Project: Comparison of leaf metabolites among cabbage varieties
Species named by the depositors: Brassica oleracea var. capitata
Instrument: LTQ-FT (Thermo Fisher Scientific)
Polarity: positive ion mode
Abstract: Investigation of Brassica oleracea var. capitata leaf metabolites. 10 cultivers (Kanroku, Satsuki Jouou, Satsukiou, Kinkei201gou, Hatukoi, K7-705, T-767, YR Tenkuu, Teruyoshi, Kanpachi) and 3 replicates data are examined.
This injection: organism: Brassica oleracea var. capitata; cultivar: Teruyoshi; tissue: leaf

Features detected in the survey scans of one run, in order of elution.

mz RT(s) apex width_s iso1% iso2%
310.162 1160 2.0e4 10 - -
995.401 1160 1.8e4 8 - -
199.029 1160 1.1e4 73 - -
387.128 1161 1.8e4 10 - -
1125.683 1161 1.8e4 32 - -
310.158 1161 1.6e4 8 - -
790.235 1161 1.1e4 8 - -
223.533 1163 9.4e3 34 - -
610.305 1163 8.3e3 324 - -
493.117 1165 1.1e4 21 - -
381.035 1167 2.6e4 43 - -
198.185 1167 1.0e4 9 - -
239.212 1167 5.9e3 15 - -
195.087 1169 1.1e4 22 - -
612.288 1169 8.8e3 77 - -
470.356 1171 2.7e4 161 - -
382.029 1171 1.6e4 26 - -
1120.658 1171 5.3e3 17 - -
142.097 1174 9.6e3 64 - -
223.535 1174 9.3e3 15 - -
904.308 1176 2.2e4 9 - -
1102.622 1176 8.6e3 70 - -
1119.767 1176 8.0e3 24 - -
224.185 1178 1.6e4 8 - -
379.029 1178 1.1e4 24 - -
469.347 1178 6.7e3 31 - -
1101.761 1178 5.4e3 15 - -
198.185 1180 1.3e4 15 - -
834.408 1180 8.0e3 22 - -
382.029 1184 1.8e4 25 - -
195.087 1184 1.0e4 23 - -
239.212 1187 6.6e3 36 - -
379.043 1187 5.8e3 19 - -
224.185 1189 1.9e4 11 - -
726.359 1189 1.1e4 36 - -
541.281 1192 1.7e4 24 - -
494.147 1192 1.3e4 15 - -
811.901 1194 1.2e4 40 - -
391.284 1194 1.2e4 143 - -
540.593 1194 6.4e3 45 - -
382.020 1194 4.8e3 29 - -
198.185 1196 1.3e4 11 - -
309.997 1196 1.2e4 97 - -
294.263 1196 1.1e4 63 - -
381.035 1198 2.3e4 15 - -
224.185 1201 1.7e4 11 - -
811.400 1203 2.0e4 78 - -
267.236 1203 5.5e3 15 - -
195.087 1205 9.9e3 13 - -
207.159 1205 6.2e3 33 - -
611.264 1205 5.3e3 29 - -
1123.598 1207 7.8e3 26 - -
339.106 1209 2.5e4 9 - -
198.185 1209 9.7e3 18 - -
381.035 1211 2.3e4 11 - -
391.284 1211 8.4e3 11 - -
377.046 1211 8.2e3 57 - -
1118.763 1214 7.5e3 103 - -
609.314 1214 5.3e3 22 - -
382.029 1216 2.1e4 39 - -
1495.760 1216 1.3e4 13 - -
198.185 1218 1.2e4 30 - -
360.150 1218 4.9e3 17 - -
224.185 1220 1.8e4 28 - -
223.534 1220 7.4e3 17 - -
1120.652 1220 5.4e3 19 - -
199.029 1222 1.2e4 46 - -
294.263 1222 8.4e3 11 - -
818.368 1227 5.5e3 45 - -
251.080 1229 3.2e4 6 - -
560.270 1229 2.4e4 9 - -
224.185 1231 1.5e4 11 - -
469.339 1231 7.8e3 79 - -
217.039 1231 5.1e3 8 - -
513.131 1233 3.7e4 8 - -
455.108 1233 2.1e4 8 - -
249.206 1233 1.8e4 15 - -
1119.766 1233 5.6e3 36 - -
142.097 1235 1.1e4 79 - -
1101.735 1235 1.0e4 24 - -
818.396 1235 1.0e4 15 - -
378.017 1235 5.8e3 78 - -
267.236 1235 5.6e3 13 - -
198.185 1237 1.0e4 19 - -
172.133 1237 7.1e3 13 - -
551.852 1240 1.9e4 85 - -
611.263 1240 4.0e3 26 - -
811.905 1242 1.2e4 20 - -
195.087 1242 1.1e4 31 - -
143.118 1242 7.1e3 18 - -
235.185 1244 4.7e3 15 - -
418.018 1246 2.6e4 8 - -
418.011 1246 2.2e4 8 - -
224.185 1246 1.4e4 12 - -
609.234 1246 6.8e3 100 - -
236.177 1246 5.6e3 28 - -
249.206 1248 1.7e4 39 - -
380.040 1248 1.2e4 24 - -
382.029 1252 1.9e4 22 - -
1104.703 1256 1.1e4 12 - -
540.604 1256 6.6e3 20 - -
381.035 1258 2.2e4 30 - -
541.280 1258 1.5e4 16 - -
308.112 1260 2.9e4 7 - -
495.113 1260 2.2e4 9 - -
224.185 1260 1.6e4 23 - -
325.139 1260 1.4e4 9 - -
493.116 1260 1.4e4 23 - -
1140.653 1260 1.0e4 148 - -
640.288 1260 4.9e3 24 - -
308.000 1262 1.5e4 81 - -
811.439 1262 7.3e3 63 - -
239.212 1264 7.9e3 21 - -
608.384 1265 1.7e4 10 - -
834.908 1268 1.1e4 35 - -
818.397 1270 9.3e3 16 - -
143.118 1270 8.0e3 29 - -
1147.755 1272 2.4e4 19 - -
610.273 1272 1.9e4 177 - -
382.029 1274 2.5e4 24 - -
612.289 1274 8.0e3 61 - -
235.173 1274 7.3e3 229 - -
324.206 1274 7.2e3 26 - -
249.206 1276 1.4e4 33 - -
267.236 1276 1.1e4 85 - -
308.000 1278 1.4e4 13 - -
223.536 1278 1.1e4 36 - -
224.185 1281 2.0e4 34 - -
198.185 1281 1.5e4 33 - -
726.359 1283 1.7e4 132 - -
811.901 1283 9.5e3 26 - -
1102.620 1283 7.5e3 19 - -
540.593 1283 5.9e3 23 - -
1146.753 1285 2.7e4 131 - -
811.456 1285 4.0e3 13 - -
810.953 1287 9.4e3 38 - -
446.291 1289 1.7e4 12 - -
308.000 1289 1.2e4 49 - -
1102.737 1289 8.9e3 13 - -
212.118 1291 2.2e4 9 - -
541.280 1291 1.3e4 37 - -
811.439 1291 7.7e3 39 - -
378.017 1294 4.4e3 14 - -
381.035 1296 2.6e4 30 - -
467.145 1296 1.7e4 8 - -
1104.702 1296 1.2e4 32 - -
324.207 1296 8.9e3 10 - -
348.159 1298 2.4e4 7 - -
607.264 1298 1.4e4 30 - -
223.533 1300 5.1e3 8 - -
470.356 1302 2.0e4 28 - -
812.422 1302 1.1e4 18 - -
1102.641 1302 7.4e3 16 - -
1132.736 1304 9.0e3 32 - -
1118.764 1304 8.9e3 64 - -
469.339 1304 7.3e3 52 - -
1118.796 1304 5.7e3 10 - -
224.185 1306 1.6e4 15 - -
198.185 1306 1.2e4 30 - -
1102.616 1309 8.3e3 39 - -
239.212 1309 8.3e3 15 - -
223.537 1311 1.0e4 13 - -
381.035 1313 2.4e4 20 - -
382.029 1313 1.9e4 38 - -
224.185 1313 1.4e4 18 - -
142.097 1313 9.5e3 20 - -
540.959 1316 6.5e3 20 - -
609.234 1316 6.3e3 64 - -
551.351 1320 2.1e4 26 - -
249.206 1320 1.9e4 43 - -
143.118 1320 9.3e3 40 - -
540.593 1320 8.6e3 70 - -
379.046 1320 5.6e3 16 - -
223.531 1323 8.5e3 34 - -
199.029 1325 1.2e4 50 - -
142.097 1325 8.8e3 34 - -
1121.731 1329 1.6e4 23 - -
540.603 1329 8.9e3 28 - -
224.185 1332 1.5e4 12 - -
469.347 1332 1.1e4 94 - -
381.027 1332 7.5e3 49 - -
308.000 1337 1.4e4 16 - -
376.021 1337 5.3e3 37 - -
198.185 1339 1.5e4 37 - -
609.234 1339 6.3e3 19 - -
294.263 1342 1.2e4 62 - -
834.909 1342 7.4e3 9 - -
236.185 1344 7.6e3 9 - -
469.339 1346 7.8e3 29 - -
811.877 1346 7.6e3 58 - -
1102.625 1348 8.7e3 30 - -
611.217 1351 5.7e3 19 - -
224.185 1354 1.7e4 30 - -
611.262 1354 6.1e3 19 - -
610.296 1356 1.5e4 29 - -
223.538 1356 1.2e4 22 - -
1118.764 1356 7.0e3 19 - -
310.065 1360 1.9e4 8 - -
1495.758 1360 1.6e4 242 - -
142.097 1360 1.1e4 30 - -
